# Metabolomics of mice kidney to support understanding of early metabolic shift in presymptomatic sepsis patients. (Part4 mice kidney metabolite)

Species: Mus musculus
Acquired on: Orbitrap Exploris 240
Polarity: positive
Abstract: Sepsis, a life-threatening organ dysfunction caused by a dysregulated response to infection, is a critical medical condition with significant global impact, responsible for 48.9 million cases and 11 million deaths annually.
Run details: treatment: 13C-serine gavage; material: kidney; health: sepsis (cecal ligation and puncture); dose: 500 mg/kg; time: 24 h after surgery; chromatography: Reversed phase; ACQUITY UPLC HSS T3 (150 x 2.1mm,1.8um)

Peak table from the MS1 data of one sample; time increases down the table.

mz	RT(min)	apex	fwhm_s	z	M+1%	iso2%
326.146	5.43	6.1e5	2	-	-	-
389.203	5.43	5.9e5	3	-	-	-
379.712	5.43	4.8e5	3	-	-	-
148.088	5.44	2.6e6	3	-	-	-
260.160	5.44	1.8e6	3	1	11	-
168.063	5.44	1.6e6	3	1	12	-
71.049	5.44	8.4e5	3	-	-	-
170.070	5.44	7.9e5	3	-	-	-
144.066	5.44	6.1e5	3	-	-	-
467.741	5.44	5.2e5	3	2	59	-
77.043	5.44	5.0e5	3	-	-	-
298.115	5.45	3.0e6	3	1	10	-
166.072	5.45	1.8e6	3	-	-	-
235.111	5.45	1.2e6	3	-	-	-
373.256	5.45	1.0e6	3	-	-	-
495.286	5.45	9.4e5	3	2	49	-
231.134	5.45	7.0e5	3	-	-	-
241.118	5.45	5.7e5	3	-	-	-
320.097	5.45	5.4e5	3	-	-	-
632.303	5.45	4.4e5	3	-	-	-
164.074	5.46	1.9e6	3	-	-	-
430.217	5.46	1.3e6	3	2	50	-
445.277	5.46	9.9e5	3	-	-	-
252.109	5.46	7.5e5	3	-	-	-
318.202	5.46	6.9e5	3	1	18	-
147.047	5.46	5.5e5	3	-	-	-
504.257	5.46	5.5e5	3	-	-	-
423.236	5.46	4.3e5	3	-	-	-
281.113	5.47	2.5e6	3	1	14	-
465.293	5.47	1.3e6	3	2	48	-
404.749	5.47	1.0e6	3	2	34	-
518.236	5.47	8.8e5	3	1	25	-
526.598	5.47	7.0e5	3	3	72	-
247.129	5.47	6.2e5	3	-	-	-
338.171	5.47	6.1e5	4	-	-	-
381.213	5.47	5.9e5	3	-	-	-
561.324	5.47	4.7e5	3	-	-	-
414.264	5.48	2.2e6	3	2	41	-
265.195	5.48	1.5e6	3	2	27	-
340.198	5.48	1.3e6	3	-	-	-
361.198	5.48	1.2e6	3	-	-	-
315.208	5.48	6.4e5	3	-	-	-
306.701	5.48	5.6e5	3	-	-	-
501.253	5.48	5.2e5	3	2	54	-
332.171	5.49	2.4e6	3	1	16	-
328.148	5.49	2.1e6	3	-	-	-
501.719	5.49	1.2e6	3	2	46	-
393.225	5.49	1.2e6	3	-	-	-
331.234	5.49	6.3e5	3	-	-	-
546.338	5.49	6.2e5	3	2	63	-
451.267	5.49	5.2e5	3	-	-	-
534.618	5.49	4.9e5	3	-	-	-
373.706	5.51	2.7e6	3	2	37	-
306.166	5.51	2.5e6	3	1	10	-
746.404	5.51	1.9e6	3	1	36	-
172.097	5.51	1.3e6	3	-	-	-
433.752	5.51	1.3e6	3	2	42	-
288.192	5.51	1.1e6	3	-	-	-
267.098	5.51	7.2e5	3	-	-	-
187.108	5.51	7.2e5	5	-	-	-
252.159	5.51	6.2e5	6	1	16	-
289.176	5.51	5.5e5	3	-	-	-
494.303	5.51	5.0e5	3	-	-	-
310.140	5.51	4.7e5	3	-	-	-
388.726	5.51	4.6e5	3	-	-	-
434.280	5.51	4.5e5	3	2	42	-
133.061	5.51	4.4e5	3	-	-	-
375.716	5.51	4.3e5	3	-	-	-
354.115	5.52	1.7e6	3	1	14	-
304.176	5.52	1.7e6	3	-	-	-
430.278	5.52	1.6e6	3	1	22	-
543.799	5.52	1.4e6	3	2	53	-
219.134	5.52	1.3e6	3	-	-	-
534.766	5.52	7.5e5	3	2	46	-
309.691	5.52	6.2e5	3	-	-	-
541.309	5.52	5.2e5	3	-	-	-
196.118	5.53	3.0e6	3	-	-	-
431.261	5.53	1.8e6	3	-	-	-
157.110	5.53	1.8e6	3	1	10	-
231.134	5.53	1.2e6	3	-	-	-
274.061	5.53	1.1e6	3	-	-	-
265.080	5.53	9.7e5	3	-	-	-
474.735	5.53	9.0e5	3	2	37	-
156.104	5.53	8.5e5	3	-	-	-
232.118	5.53	8.3e5	3	-	-	-
137.087	5.53	7.6e5	3	-	-	-
401.185	5.53	7.5e5	3	-	-	-
347.266	5.53	7.0e5	3	-	-	-
126.118	5.53	5.7e5	3	-	-	-
474.257	5.53	5.4e5	4	2	61	-
573.306	5.53	4.8e5	2	-	-	-
387.271	5.53	4.7e5	3	-	-	-
221.095	5.54	3.4e6	3	1	9	-
360.214	5.54	2.3e6	3	2	31	-
104.053	5.54	1.2e6	3	-	-	-
276.155	5.54	1.1e6	3	-	-	-
232.154	5.54	9.2e5	3	-	-	-
302.160	5.54	8.0e5	3	-	-	-
298.137	5.54	5.5e5	3	-	-	-
545.286	5.54	5.3e5	3	1	32	-
